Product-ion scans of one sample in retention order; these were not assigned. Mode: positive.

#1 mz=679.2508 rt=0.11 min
+ (0-5%):
339.111 367.142 373.074 391.090
++ (5-30%):
338.109 366.140
+++ (30-100%):
337.105 365.135

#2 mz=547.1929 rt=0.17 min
+ (0-5%):
234.080 339.111
++ (5-30%):
233.077 338.108
+++ (30-100%):
337.105

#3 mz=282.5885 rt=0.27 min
++ (5-30%):
85.029 97.030 127.039 147.039 221.052
+++ (30-100%):
143.019 153.039 155.018 161.030 173.029 183.049 185.030 192.057 203.039

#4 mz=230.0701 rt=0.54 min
++ (5-30%):
95.050 106.036 115.007 150.064 179.003 197.010 215.022
+++ (30-100%):
105.035 149.060

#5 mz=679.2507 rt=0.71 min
+ (0-5%):
339.110 367.142
++ (5-30%):
338.107 366.140
+++ (30-100%):
337.104 365.136

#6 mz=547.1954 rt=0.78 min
+ (0-5%):
339.113
++ (5-30%):
233.077 338.108
+++ (30-100%):
337.104

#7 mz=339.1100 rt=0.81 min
+ (0-5%):
149.058 157.081 285.066
++ (5-30%):
215.022 233.079
+++ (30-100%):
105.034 163.075 337.105

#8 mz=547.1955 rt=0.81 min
+ (0-5%):
234.078 337.036 339.109
++ (5-30%):
233.077 338.107
+++ (30-100%):
337.104

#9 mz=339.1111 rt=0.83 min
+ (0-5%):
215.022 233.076 235.004
++ (5-30%):
179.002 339.111
+++ (30-100%):
105.034 163.075 337.105

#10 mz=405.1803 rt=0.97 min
+ (0-5%):
163.075 181.050 200.068 246.075 341.164
++ (5-30%):
105.034 149.059 218.079 227.062
+++ (30-100%):
199.064 217.074 235.085 245.070 263.080

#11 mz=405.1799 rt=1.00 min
+ (0-5%):
149.059 181.050 215.022 246.070 341.162
++ (5-30%):
105.034 218.078 227.059 264.084
+++ (30-100%):
199.065 217.075 235.085 245.070 263.080

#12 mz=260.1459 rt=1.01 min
++ (5-30%):
105.033 118.046 125.096 127.052 143.103 144.065 151.071 181.051 191.061 197.013 199.064
+++ (30-100%):
171.086 180.091 217.075

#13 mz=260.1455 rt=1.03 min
++ (5-30%):
71.052 125.094
+++ (30-100%):
105.036 171.087 180.092 215.019 217.074

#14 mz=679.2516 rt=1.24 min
+ (0-5%):
339.113 367.145 391.090
++ (5-30%):
338.108 366.140
+++ (30-100%):
337.105 365.137

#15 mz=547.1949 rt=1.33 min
+ (0-5%):
234.082 339.113
++ (5-30%):
233.079 338.109
+++ (30-100%):
337.106

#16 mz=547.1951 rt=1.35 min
+ (0-5%):
234.080 339.109 365.134
++ (5-30%):
233.078 338.108
+++ (30-100%):
337.105

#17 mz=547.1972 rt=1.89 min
+ (0-5%):
234.084 339.113
++ (5-30%):
233.078 338.109
+++ (30-100%):
337.106

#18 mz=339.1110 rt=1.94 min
+ (0-5%):
131.003 197.011 285.070 339.113
++ (5-30%):
163.074
+++ (30-100%):
105.034 337.107

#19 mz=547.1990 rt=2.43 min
+ (0-5%):
234.082 338.066 339.113
++ (5-30%):
233.079 338.110
+++ (30-100%):
337.107

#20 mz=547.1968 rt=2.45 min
+ (0-5%):
234.081 339.113
++ (5-30%):
233.079 338.110
+++ (30-100%):
337.107

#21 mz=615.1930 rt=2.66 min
+ (0-5%):
279.091 302.082 339.112
++ (5-30%):
301.076 338.111
+++ (30-100%):
337.108

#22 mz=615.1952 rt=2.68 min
+ (0-5%):
149.062 302.077 339.117
++ (5-30%):
301.074 338.112
+++ (30-100%):
337.107

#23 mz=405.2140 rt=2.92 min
+ (0-5%):
105.034 123.083 197.015 215.024 247.089 285.068 349.183
++ (5-30%):
149.061 163.076 348.174
+++ (30-100%):
347.171 405.214

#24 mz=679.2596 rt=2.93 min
+ (0-5%):
339.112 367.145 391.094
++ (5-30%):
338.111 366.142
+++ (30-100%):
337.108 365.140

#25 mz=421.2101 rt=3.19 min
+ (0-5%):
149.063 152.998 183.089 261.103 375.202
++ (5-30%):
105.036 180.991 215.027 290.164 291.167
+++ (30-100%):
421.211

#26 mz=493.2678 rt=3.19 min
++ (5-30%):
105.035 127.041 149.063 185.083 251.128 265.141 281.142 283.158 285.067 334.104 436.231
+++ (30-100%):
267.160 435.225 493.268

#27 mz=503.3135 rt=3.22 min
+ (0-5%):
149.058 178.120 285.071 291.117
++ (5-30%):
87.046 131.072 134.091 177.113 233.085 261.114 265.142 267.161
+++ (30-100%):
89.062 133.088

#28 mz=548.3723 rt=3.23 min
+ (0-5%):
89.062 133.088 149.061 177.115 339.115 365.140 503.312 548.374
++ (5-30%):
233.080 338.113
+++ (30-100%):
337.109

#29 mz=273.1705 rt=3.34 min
++ (5-30%):
105.035 149.061 161.012 179.004 197.016 215.025
+++ (30-100%):
273.169

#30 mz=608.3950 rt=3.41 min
+ (0-5%):
134.091 221.141 301.138 366.145 397.120 592.372
++ (5-30%):
89.062 177.115 268.163 365.142 591.371 608.395
+++ (30-100%):
133.088 267.160

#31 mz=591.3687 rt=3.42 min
++ (5-30%):
131.072 149.063 267.162 268.161 276.097 282.089 301.136 346.126 365.140
+++ (30-100%):
89.062 133.088 177.115 275.093 337.109

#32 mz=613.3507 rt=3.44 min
+ (0-5%):
149.063 297.137 299.148 337.110 365.147 366.141 369.235
++ (5-30%):
245.072 263.085 267.161 268.163 301.100 319.111
+++ (30-100%):
613.352

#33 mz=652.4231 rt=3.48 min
+ (0-5%):
177.115 339.117 635.395 652.425
++ (5-30%):
89.062 133.088 338.113
+++ (30-100%):
337.110

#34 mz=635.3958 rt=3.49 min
++ (5-30%):
131.072 291.126 301.135 322.138 323.151 323.189 338.121 365.146 633.269
+++ (30-100%):
89.062 133.088 177.114 321.135 337.109

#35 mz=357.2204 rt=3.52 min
++ (5-30%):
143.096 159.067 196.090 202.112 207.059 216.124 218.101 245.074 250.159 277.100 321.124 355.210
+++ (30-100%):
105.036 163.078

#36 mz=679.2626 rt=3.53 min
+ (0-5%):
89.062 243.104 263.086 319.110 339.114 365.061 367.151 367.218
++ (5-30%):
133.088 177.116 338.113 366.145
+++ (30-100%):
337.109 365.142

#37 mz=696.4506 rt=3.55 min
++ (5-30%):
87.046 131.073 134.091 175.098 221.142 415.170 511.234 549.166 679.425 680.424 696.453
+++ (30-100%):
89.062 133.088 177.115

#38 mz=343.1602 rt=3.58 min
+ (0-5%):
95.053 137.062 149.063 158.058 162.071 181.051 245.076 263.084 267.159 341.195
++ (5-30%):
106.038 164.081
+++ (30-100%):
105.036 163.078

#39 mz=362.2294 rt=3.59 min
+ (0-5%):
111.077 137.063 197.015 245.072
++ (5-30%):
73.032 89.061 106.039 124.084 133.088 164.080 215.025 263.086
+++ (30-100%):
105.036 163.078

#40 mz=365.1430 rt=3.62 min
+ (0-5%):
181.045 207.039 349.197
++ (5-30%):
73.031 89.062 105.035 107.050 149.062 197.017 215.025 243.103 251.125 363.188
+++ (30-100%):
365.144

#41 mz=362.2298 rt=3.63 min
+ (0-5%):
165.083 177.006 301.099
++ (5-30%):
89.061 106.040 107.051 164.081 215.026 345.188
+++ (30-100%):
105.036 163.078

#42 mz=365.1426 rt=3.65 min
+ (0-5%):
107.051 347.189 349.199
++ (5-30%):
105.039 149.063 197.018 215.025 243.100 267.057 285.070 363.192
+++ (30-100%):
365.143

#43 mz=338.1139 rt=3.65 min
++ (5-30%):
105.036 149.064 169.051 170.060 179.004 197.014 215.027 233.039 267.161 303.101 318.212 336.189
+++ (30-100%):
336.223 338.114

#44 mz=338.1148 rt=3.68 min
++ (5-30%):
131.090 149.064 207.057 268.062 286.073 336.196
+++ (30-100%):
105.036 179.007 197.018 215.027 230.073 267.057 285.068 338.116

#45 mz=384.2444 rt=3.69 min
++ (5-30%):
89.065 163.031 179.006 181.042 216.031 230.076 371.090
+++ (30-100%):
105.036 149.063 197.016 215.026 267.059 282.088 285.070

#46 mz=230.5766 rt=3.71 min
+ (0-5%):
163.031 181.042 198.019 216.030
++ (5-30%):
77.041 95.052 106.039 150.066 160.995 179.005
+++ (30-100%):
105.037 149.063 197.016 215.027

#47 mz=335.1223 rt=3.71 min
++ (5-30%):
145.020 149.063 160.995 163.031 179.005 181.042 207.058 225.069
+++ (30-100%):
105.036 197.016 215.027 230.075 267.060 285.070

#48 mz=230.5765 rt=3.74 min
+ (0-5%):
181.041 198.020
++ (5-30%):
77.042 95.052 106.040 150.066 160.994 163.032 216.030
+++ (30-100%):
105.037 149.063 179.005 197.016 215.027

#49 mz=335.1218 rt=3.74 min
++ (5-30%):
145.020 149.063 160.994 163.031 179.005 181.042 207.058 225.069
+++ (30-100%):
105.036 197.016 215.027 230.075 267.059 285.070

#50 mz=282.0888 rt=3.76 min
++ (5-30%):
95.052 106.042 149.025 160.994 163.032 179.005 181.037 211.076 224.084 267.060
+++ (30-100%):
105.036 149.062 197.017 215.025

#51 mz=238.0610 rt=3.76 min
+ (0-5%):
230.999
++ (5-30%):
77.041 95.052 106.040 149.061 163.081 168.999 194.977 195.013 197.015 212.992 215.025
+++ (30-100%):
105.037 150.987

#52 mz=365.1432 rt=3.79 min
++ (5-30%):
106.040 149.061 160.990 163.079 179.006 186.070 197.013 215.027 267.060 282.088 285.069 349.211
+++ (30-100%):
105.036 365.142

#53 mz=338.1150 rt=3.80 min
++ (5-30%):
106.039 149.062 163.031 179.005 180.011 181.042 267.060 336.223
+++ (30-100%):
105.037 197.017 215.026 230.076 285.071 338.116

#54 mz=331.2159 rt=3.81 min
+ (0-5%):
95.052 106.039 197.016 215.027 230.075 267.054 285.070 329.201
++ (5-30%):
105.036 150.066
+++ (30-100%):
149.062 331.215

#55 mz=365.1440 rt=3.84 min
++ (5-30%):
105.036 149.062 160.992 179.006 181.043 233.120 267.060 285.068 293.141 349.208
+++ (30-100%):
197.018 215.027 251.130 365.144

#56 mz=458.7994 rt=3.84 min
++ (5-30%):
102.071 105.036 149.064 177.116 197.016 215.025 234.085 252.168 285.069
+++ (30-100%):
89.062 133.088 233.083 249.152 251.166

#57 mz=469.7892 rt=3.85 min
++ (5-30%):
105.037 144.079 149.062 259.101 262.120 267.059 277.102 285.069 467.268
+++ (30-100%):
89.062 133.089 177.114 233.082 261.114

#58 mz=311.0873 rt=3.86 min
+ (0-5%):
127.053 141.056 230.084
++ (5-30%):
92.052 154.064 155.072 157.083 173.062 218.027 245.108 311.087
+++ (30-100%):
108.047 156.015 156.080

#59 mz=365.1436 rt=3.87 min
++ (5-30%):
105.035 149.063 179.004 209.073 216.030 233.077 243.099 251.131 267.058 285.069 349.202
+++ (30-100%):
197.018 215.027 365.145

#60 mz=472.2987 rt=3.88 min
++ (5-30%):
73.032 102.071 124.084 177.117 215.028 262.118 263.095 265.147 285.073 295.055
+++ (30-100%):
89.063 133.088 233.082 261.115

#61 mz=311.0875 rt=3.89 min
+ (0-5%):
127.053 149.063 230.085
++ (5-30%):
92.052 154.064 155.072 157.083 173.062 218.028 245.108 311.088
+++ (30-100%):
108.047 156.015 156.080

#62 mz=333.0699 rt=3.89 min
+ (0-5%):
106.039 160.996 179.006 181.050 197.016 230.074 267.063 285.070 331.214 333.070
++ (5-30%):
105.036 150.067 215.027
+++ (30-100%):
149.063

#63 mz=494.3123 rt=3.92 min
++ (5-30%):
87.046 102.069 105.037 124.083 149.064 177.115 197.017 334.103
+++ (30-100%):
89.063 133.089 215.027 267.061 285.070 303.037

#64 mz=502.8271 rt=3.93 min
++ (5-30%):
124.084 144.081 215.029 233.083 277.114 295.056 501.275
+++ (30-100%):
89.063 133.089 177.116 197.018 267.059 285.071 313.067

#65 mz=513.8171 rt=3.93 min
++ (5-30%):
149.060 166.094 178.121 188.106 221.146 233.081 277.109 283.032 285.070 305.142
+++ (30-100%):
89.062 133.088 144.080 177.116

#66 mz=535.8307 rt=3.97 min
++ (5-30%):
102.071 124.084 144.079 155.103 166.093 230.076 233.085 277.100 285.072 337.113
+++ (30-100%):
89.062 133.089 177.116 325.131

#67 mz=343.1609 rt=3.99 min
+ (0-5%):
125.099 147.120 149.062 151.074 163.028 197.013 215.027 230.075 259.090 277.102
++ (5-30%):
106.040 164.082
+++ (30-100%):
105.036 163.079

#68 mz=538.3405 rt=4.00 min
++ (5-30%):
80.058 102.071 124.084 149.063 230.072 261.104 265.106 326.136 337.109 535.298
+++ (30-100%):
89.062 133.089 177.115 325.134

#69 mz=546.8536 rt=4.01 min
+ (0-5%):
102.070 124.084 177.117 234.085 339.118 545.298
++ (5-30%):
89.063 133.089 233.083 338.115
+++ (30-100%):
337.112

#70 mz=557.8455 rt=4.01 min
++ (5-30%):
149.061 166.096 188.106 221.143 233.082 241.081 259.093 337.114 555.206
+++ (30-100%):
89.062 133.089 144.080 177.116 277.101

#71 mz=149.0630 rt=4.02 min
+ (0-5%):
78.044 96.055
++ (5-30%):
77.042 106.041 149.062
+++ (30-100%):
95.052 105.038

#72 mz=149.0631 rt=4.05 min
+ (0-5%):
96.054
++ (5-30%):
77.042 106.042 149.064
+++ (30-100%):
95.052 105.038

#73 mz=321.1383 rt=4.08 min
+ (0-5%):
85.066
++ (5-30%):
105.037 110.063 149.061 149.109 197.018 215.028 319.109
+++ (30-100%):
321.138

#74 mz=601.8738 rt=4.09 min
++ (5-30%):
102.070 144.080 149.063 166.093 290.114 408.071 409.064
+++ (30-100%):
89.062 133.089 177.116 289.111 337.112 365.143 407.066

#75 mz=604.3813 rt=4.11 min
++ (5-30%):
102.070 124.083 146.098 177.116 261.112 291.122 366.147 409.062 410.072
+++ (30-100%):
89.062 133.089 289.112 337.109 365.143

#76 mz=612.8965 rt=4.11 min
++ (5-30%):
102.069 107.052 124.084 133.053 144.080 149.062 155.103 221.145 283.173 337.113 611.340
+++ (30-100%):
89.063 133.089 177.116

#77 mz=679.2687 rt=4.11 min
+ (0-5%):
243.105 339.122 365.202 367.146 373.081 391.096 392.096 467.070 485.082 633.243
++ (5-30%):
338.114 366.148
+++ (30-100%):
337.112 365.144

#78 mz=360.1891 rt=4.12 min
+ (0-5%):
95.051 107.089 119.092 149.063 197.016 215.028 267.058 285.072
++ (5-30%):
106.040 164.085
+++ (30-100%):
105.036 163.079

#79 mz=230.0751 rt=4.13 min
+ (0-5%):
56.970 81.075 146.108 151.072
++ (5-30%):
77.041 95.052 106.040 150.065 179.007 197.017 216.029
+++ (30-100%):
105.037 149.063 215.026

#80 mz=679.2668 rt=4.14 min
+ (0-5%):
163.077 349.167 350.174 365.202 367.151 367.217 373.088 391.093 485.084 656.358
++ (5-30%):
338.115 366.148
+++ (30-100%):
337.113 365.144

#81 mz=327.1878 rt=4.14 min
++ (5-30%):
105.035 133.068 145.069 149.063 163.080 197.018 215.024 222.124 239.133 257.143 265.150 267.057 325.209
+++ (30-100%):
221.122

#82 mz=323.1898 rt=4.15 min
++ (5-30%):
93.074 105.035 107.088 133.068 135.081 197.018 215.027 221.123 249.152 267.057 307.217 321.135 321.177
+++ (30-100%):
323.192

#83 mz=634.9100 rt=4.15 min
++ (5-30%):
87.048 124.085 131.073 155.103 221.145 323.190 337.113 427.118 557.232 632.877 633.357
+++ (30-100%):
89.063 133.089 177.116

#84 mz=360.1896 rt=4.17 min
+ (0-5%):
149.063 197.017 215.025 267.061
++ (5-30%):
106.041 164.081
+++ (30-100%):
105.036 163.079

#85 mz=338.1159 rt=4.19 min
++ (5-30%):
95.087 149.061 160.994 163.081 197.014 216.028 247.091 267.058 336.196
+++ (30-100%):
105.037 179.005 215.028 285.070 338.117

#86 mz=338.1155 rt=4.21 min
++ (5-30%):
95.087 149.064 163.078 179.005 215.025 229.079 231.065 265.142 335.190 336.192 336.230
+++ (30-100%):
105.037 197.015 338.115

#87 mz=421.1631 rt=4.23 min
++ (5-30%):
149.061 179.005 180.992 203.102 211.069 221.111 265.102 267.059
+++ (30-100%):
197.016 215.028 229.079 247.091 285.069 421.161

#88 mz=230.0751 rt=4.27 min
+ (0-5%):
77.043 160.997 221.106
++ (5-30%):
95.054 106.040 150.065 179.003 197.016
+++ (30-100%):
105.036 149.062 215.029

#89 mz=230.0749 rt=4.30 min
+ (0-5%):
160.995 163.029
++ (5-30%):
95.052 105.072 106.043 109.068 147.122 150.067 179.005 197.018
+++ (30-100%):
105.037 149.063 215.027

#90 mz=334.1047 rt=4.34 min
+ (0-5%):
106.040 179.004 197.016 215.027 285.070
++ (5-30%):
105.036 150.066
+++ (30-100%):
149.063

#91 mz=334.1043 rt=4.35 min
+ (0-5%):
106.040 179.006 197.018 215.028 230.075 267.059
++ (5-30%):
105.036 150.066
+++ (30-100%):
149.063

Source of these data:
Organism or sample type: Homo sapiens
Mass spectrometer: maXis
Preparation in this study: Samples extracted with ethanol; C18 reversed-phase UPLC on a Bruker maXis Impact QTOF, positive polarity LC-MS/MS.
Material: feces
Method: C18 RP-UPLC maXis Impact positive mode
Clinical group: healthy late preterm infant
Tags: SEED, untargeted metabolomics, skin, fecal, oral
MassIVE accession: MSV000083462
